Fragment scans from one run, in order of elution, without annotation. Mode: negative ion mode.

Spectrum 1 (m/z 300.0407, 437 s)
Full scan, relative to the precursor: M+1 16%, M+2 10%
# tall [20-100%]
59.0125 96.9659 100.0423 179.9992
# medium [5-20%]
79.9558 80.9679 89.0259 119.0367
# short [0-5%]
101.0271

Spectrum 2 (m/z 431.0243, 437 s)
# tall [20-100%]
96.9576 333.0535
# medium [5-20%]
100.0423 152.9954 179.9935 300.0449
# short [0-5%]
59.0168 78.9626 119.0428 241.0101

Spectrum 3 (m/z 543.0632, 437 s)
# tall [20-100%]
111.0205 158.9246 254.9443 272.9510 274.9604 305.0135 305.0282 384.9901 402.9952 445.0883 499.0077
# medium [5-20%]
78.9601 158.9352 254.1395

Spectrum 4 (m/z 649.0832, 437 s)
# tall [20-100%]
384.9901 649.0768
# medium [5-20%]
96.9576 150.0378 254.9420 272.9626 344.0203 344.0411 380.0023 403.0009 410.9948 440.0483 499.0046 538.0136

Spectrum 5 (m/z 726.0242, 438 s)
# tall [20-100%]
606.0681
# medium [5-20%]
607.0682 628.0676 710.0610
# short [0-5%]
614.0435 666.0112

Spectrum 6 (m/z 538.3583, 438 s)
# tall [20-100%]
78.9601 111.0206 158.9229 272.9512 402.9926
# medium [5-20%]
305.0063 305.0259 323.0243 384.9738
# short [0-5%]
96.9701 174.9880 176.9339 192.9862 211.0031

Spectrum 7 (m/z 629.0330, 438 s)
# tall [20-100%]
384.9765 402.9983 425.9819 586.0587
# medium [5-20%]
78.9601 158.9229 272.9558 305.0186 323.0294 401.9891 424.9762 445.0026 482.9491 496.0149

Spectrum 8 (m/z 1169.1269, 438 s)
# tall [20-100%]
606.0649 809.1492 1169.1205
# medium [5-20%]
810.1487 966.0165 1151.1063
# short [0-5%]
402.9870

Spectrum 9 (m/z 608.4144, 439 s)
# tall [20-100%]
78.9589 158.9282 272.9604 282.0374 283.0389 284.0445 362.0003 363.0062 364.0082 384.9820 385.9835 386.9890 403.9918 405.0007

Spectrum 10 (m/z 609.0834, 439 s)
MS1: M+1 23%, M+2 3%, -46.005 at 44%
# tall [20-100%]
609.0817
# medium [5-20%]
384.9820 385.9862 386.9890 387.9875
# short [0-5%]
282.0422 283.0365 284.0397 325.0352 363.0116 364.0135 365.0062 404.9922 406.0023

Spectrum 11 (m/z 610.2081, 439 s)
# tall [20-100%]
158.9247 272.9512 282.0398 284.0421 285.0542 364.0135 384.9848 385.9835 386.9834 387.9875 388.9928 404.9922 606.0788 608.0972

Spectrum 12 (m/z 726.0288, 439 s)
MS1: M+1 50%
# tall [20-100%]
384.9792 402.9983 606.0718 709.0134
# medium [5-20%]
158.9229 623.0003 628.0574 665.9789 666.0079

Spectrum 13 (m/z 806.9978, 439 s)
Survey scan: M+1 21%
# tall [20-100%]
402.9926

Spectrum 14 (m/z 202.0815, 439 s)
# tall [20-100%]
43.0211 55.0258 58.0322 100.0424
# medium [5-20%]
41.9978 59.0114 82.0284 84.0412 85.0321 86.0249 99.0330 112.0400 140.0400

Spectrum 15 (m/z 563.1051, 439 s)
# tall [20-100%]
78.9601 96.9715 158.9247 176.9377 238.8880 280.0211 282.0422 300.0524 341.9802 362.0030 384.9848 402.9955 464.9475 465.0991

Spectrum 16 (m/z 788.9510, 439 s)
# tall [20-100%]
384.9848 464.9506 709.0209
# medium [5-20%]
385.9890 403.0011 465.9479 482.9584 606.0684 628.0574 629.0438 691.0017 710.0539 770.9678

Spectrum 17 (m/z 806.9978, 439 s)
# tall [20-100%]
402.9926

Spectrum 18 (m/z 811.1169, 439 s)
# tall [20-100%]
402.9926

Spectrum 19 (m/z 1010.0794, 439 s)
# tall [20-100%]
606.0718
# medium [5-20%]
402.9983 1010.0711

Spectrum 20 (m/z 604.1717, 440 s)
# tall [20-100%]
158.9211 282.0374 300.0402 380.0135 402.9926 563.0624
# medium [5-20%]
78.9601 96.9715 176.9339 280.0187 305.0210 341.9724 362.0190 384.9848

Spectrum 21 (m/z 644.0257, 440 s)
# tall [20-100%]
238.8967 601.0284 606.0649 628.0504 644.0322
# medium [5-20%]
240.8968 323.0269 384.9848 401.9919 417.9635 424.9791 511.0038 585.0522 629.0544

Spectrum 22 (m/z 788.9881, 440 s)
# tall [20-100%]
384.9848 464.9475 788.9798
# medium [5-20%]
482.9645 606.0615 629.0579 691.0017 709.0134
# short [0-5%]
402.9842 465.9449 482.9831 628.0433 644.0394

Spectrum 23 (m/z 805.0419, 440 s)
# tall [20-100%]
464.9597 788.9838 805.0455
# medium [5-20%]
176.9321 384.9710 385.9890 400.9642 400.9839 402.9983 481.0087 482.9491 499.0174 628.0645 709.0284

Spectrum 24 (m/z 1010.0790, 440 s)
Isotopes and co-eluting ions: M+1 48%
# tall [20-100%]
606.0753
# medium [5-20%]
1010.0667
# short [0-5%]
806.9922

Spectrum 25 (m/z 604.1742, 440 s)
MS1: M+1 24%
# tall [20-100%]
78.9626 380.0188 402.9896
# medium [5-20%]
96.9701 111.0176 111.0279 158.9246 280.0115 282.0467 305.0209 323.0393 381.0110 384.9735 403.9944

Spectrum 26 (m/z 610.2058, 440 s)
# tall [20-100%]
78.9613 272.9557 282.0420 284.0396 285.0446 364.0107 365.0086 384.9873 386.9777 387.9956 388.9954 402.9896 406.9993 606.0750

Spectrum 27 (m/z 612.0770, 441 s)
# tall [20-100%]
386.9832 610.0839 612.0742
# medium [5-20%]
272.9533 282.0396 283.0387 284.0419 285.0493 384.9928 387.9790 402.9868 403.0037 406.9965 606.0612

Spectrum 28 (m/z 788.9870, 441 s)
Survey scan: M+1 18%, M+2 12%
# tall [20-100%]
464.9473 788.9794
# medium [5-20%]
384.9818 402.9896 482.9612 629.0540 691.0161
# short [0-5%]
709.0167

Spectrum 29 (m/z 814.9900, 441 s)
# tall [20-100%]
464.9412 490.9485 788.9991 814.9788
# medium [5-20%]
384.9763 482.9705 489.9528 690.9829 788.9438 789.9822
# short [0-5%]
158.9246 402.9868 610.0735 629.0223

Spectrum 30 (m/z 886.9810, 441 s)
# tall [20-100%]
482.9581
# short [0-5%]
483.9746 788.9715 886.9736

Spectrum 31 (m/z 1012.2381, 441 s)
# tall [20-100%]
606.0681 607.0647 608.0830 1012.2376
# medium [5-20%]
403.0065 403.9887 482.9396 482.9581 609.0778 809.0129 809.1688
# short [0-5%]
809.1487

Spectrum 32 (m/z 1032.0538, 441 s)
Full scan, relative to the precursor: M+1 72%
# tall [20-100%]
606.0646 708.0106 828.9819 1032.0486
# medium [5-20%]
402.9896 504.9357 607.0647 608.0657 1012.2465
# short [0-5%]
829.9532

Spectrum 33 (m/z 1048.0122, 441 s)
# tall [20-100%]
606.0681 844.9290
# medium [5-20%]
238.8987 402.9952 600.8559 607.0855 642.8949 643.8750 708.0256 723.9559 723.9861 828.9819 845.9464 1032.0712

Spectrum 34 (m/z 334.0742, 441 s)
# tall [20-100%]
78.9601 152.9972 153.9964 241.0079 242.0124
# medium [5-20%]
96.9687 171.0089 172.0081
# short [0-5%]
259.0258

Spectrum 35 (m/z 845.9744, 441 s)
# tall [20-100%]
238.8922
# medium [5-20%]
441.9663 606.0750 642.9020

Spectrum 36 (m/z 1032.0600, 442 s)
# tall [20-100%]
402.9895 606.0749 708.0180 828.9777 1032.0485
# medium [5-20%]
504.9324 684.0562
# short [0-5%]
708.8370 709.0166

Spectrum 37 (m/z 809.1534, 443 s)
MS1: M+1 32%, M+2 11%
# tall [20-100%]
809.1486
# medium [5-20%]
402.9951 606.0714
# short [0-5%]
384.9790 403.9943 405.0004 485.1127 526.1025

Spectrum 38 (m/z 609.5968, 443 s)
# tall [20-100%]
78.9589 158.9230 284.0447 323.0272 364.0032 384.9824 385.9893 386.9866 387.9906 388.9904 402.9930 404.9954 405.9999 606.0620

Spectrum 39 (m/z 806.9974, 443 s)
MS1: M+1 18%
# tall [20-100%]
402.9930

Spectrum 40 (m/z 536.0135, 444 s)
# tall [20-100%]
323.0221 324.0305
# medium [5-20%]
78.9564 96.9730 211.0033 290.9635 291.9662 384.9741 385.9838
# short [0-5%]
158.9266

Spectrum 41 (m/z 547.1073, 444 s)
# tall [20-100%]
304.0307 323.0272 428.0235
# medium [5-20%]
324.0305 383.9987 403.0043
# short [0-5%]
336.0636

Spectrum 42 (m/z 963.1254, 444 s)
# tall [20-100%]
963.1241
# medium [5-20%]
428.0177
# short [0-5%]
304.0356 384.9796 547.0179 606.0551 606.0793 628.0580 634.0693 635.0674 828.0529 945.1379 960.0522 960.1001

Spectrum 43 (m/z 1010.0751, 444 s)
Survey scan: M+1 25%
# tall [20-100%]
606.0724
# medium [5-20%]
402.9902 607.0795 806.9930 963.1284 1010.0676

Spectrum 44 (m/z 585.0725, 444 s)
# tall [20-100%]
96.9716 158.9284 282.0378 362.0061 380.0166 585.0665
# medium [5-20%]
78.9602 171.9808 176.9323 284.0045 300.0430 424.0213 442.0261 473.0851

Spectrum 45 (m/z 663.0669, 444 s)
# tall [20-100%]
380.0194 384.9825 402.9846 540.0534 541.0498 604.0471 604.0886
# medium [5-20%]
111.0251 158.9248 272.9561 282.0448 346.0567 381.0198 427.0183

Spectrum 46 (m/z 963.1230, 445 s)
# tall [20-100%]
963.1242
# medium [5-20%]
634.0623
# short [0-5%]
323.0272 323.0398 384.9797 526.0970 526.1164 606.0621 606.0760 629.0515 634.0836 738.0820 738.1202 960.0698

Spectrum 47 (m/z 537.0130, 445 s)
# tall [20-100%]
323.0297 324.0306 325.0330
# medium [5-20%]
78.9602 96.9703 211.0074 292.9707 386.9894
# short [0-5%]
274.9609 290.9707 384.9935 385.9839

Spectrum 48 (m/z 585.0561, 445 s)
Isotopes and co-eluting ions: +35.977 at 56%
# tall [20-100%]
158.9266 171.9789 176.9360 282.0378 361.9980 380.0112 585.0529
# medium [5-20%]
78.9589 96.9661 251.9494 260.9589 284.0092 442.0202 473.0821

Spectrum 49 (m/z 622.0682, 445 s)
# tall [20-100%]
380.0139
# medium [5-20%]
158.9231 282.0378 362.0034 402.9959 604.0574
# short [0-5%]
381.0143

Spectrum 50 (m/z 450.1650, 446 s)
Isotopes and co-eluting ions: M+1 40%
# tall [20-100%]
59.0147 96.9730 100.0439 101.0230 119.0353 167.0796 176.9304 185.0930 211.0707 229.0791 321.1334 321.1460 450.1637
# medium [5-20%]
96.0082

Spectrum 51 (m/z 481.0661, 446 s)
# tall [20-100%]
111.0192 134.0513 158.9284 253.0412
# medium [5-20%]
78.9564 96.9716 160.0054 174.9808 225.0498 271.0535 272.9654 305.0484 346.0488 481.0647

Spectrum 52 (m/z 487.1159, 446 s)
# tall [20-100%]
78.9614 243.0215 304.0406 336.0585 428.0323
# medium [5-20%]
96.9675 110.0398 110.9852 111.0222 122.9861 134.0415 158.9284 192.9884 384.0016

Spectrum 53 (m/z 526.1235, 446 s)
# tall [20-100%]
78.9564 96.9716 111.0237 192.9942 210.9992 243.0347 282.0378 300.0478 304.0430 323.0272 336.0482 414.0691 483.0948 483.1102

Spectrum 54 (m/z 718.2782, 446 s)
# tall [20-100%]
581.2288 599.2288 682.2579 700.2861
# medium [5-20%]
176.9341 337.1542 380.0194 391.1551 474.2013 502.2153 536.1974 554.2057 617.2380 619.0581

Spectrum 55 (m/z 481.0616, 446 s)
# tall [20-100%]
111.0192 134.0480 253.0457 271.0512 305.0435
# medium [5-20%]
78.9589 96.9744 105.9976 165.0660 181.0605 209.0586 225.0519 227.0695 272.9538

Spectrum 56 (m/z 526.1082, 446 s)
# tall [20-100%]
78.9589 96.9675 111.0207 192.9903 210.9951 229.0196 243.0237 282.0401 300.0454 304.0258 304.0356 323.0297 414.0777 483.0886

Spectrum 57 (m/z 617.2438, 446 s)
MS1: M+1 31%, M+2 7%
# tall [20-100%]
599.2288 617.2415
# medium [5-20%]
337.1490 373.1724 453.1589 484.2010 502.2090
# short [0-5%]
338.1302 526.1067 569.2281 581.2119 600.2405

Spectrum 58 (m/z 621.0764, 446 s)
# tall [20-100%]
380.0139 599.2322 617.2485
# medium [5-20%]
158.9319 282.0378 337.1490 402.9846 428.0265 453.1619 484.1980 599.1876 604.0540 621.0770
# short [0-5%]
176.9360

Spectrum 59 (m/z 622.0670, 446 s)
# tall [20-100%]
380.0112
# medium [5-20%]
158.9231 282.0378 362.0087 381.0089 402.9959 604.0609

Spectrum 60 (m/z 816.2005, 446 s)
# tall [20-100%]
816.1960
# medium [5-20%]
306.0800 509.1161 682.2615 700.2861 718.2820 738.2194 738.2385 772.2137
# short [0-5%]
272.0816 338.0397 338.0526 433.1494 511.1282

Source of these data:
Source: Homo sapiens
Mass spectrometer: ABI Sciex 6600 TripleTOF
Study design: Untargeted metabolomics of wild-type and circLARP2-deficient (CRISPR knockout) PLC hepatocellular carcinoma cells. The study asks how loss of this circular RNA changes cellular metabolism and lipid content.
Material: Cultured cells
Genotype: wild type
Strain: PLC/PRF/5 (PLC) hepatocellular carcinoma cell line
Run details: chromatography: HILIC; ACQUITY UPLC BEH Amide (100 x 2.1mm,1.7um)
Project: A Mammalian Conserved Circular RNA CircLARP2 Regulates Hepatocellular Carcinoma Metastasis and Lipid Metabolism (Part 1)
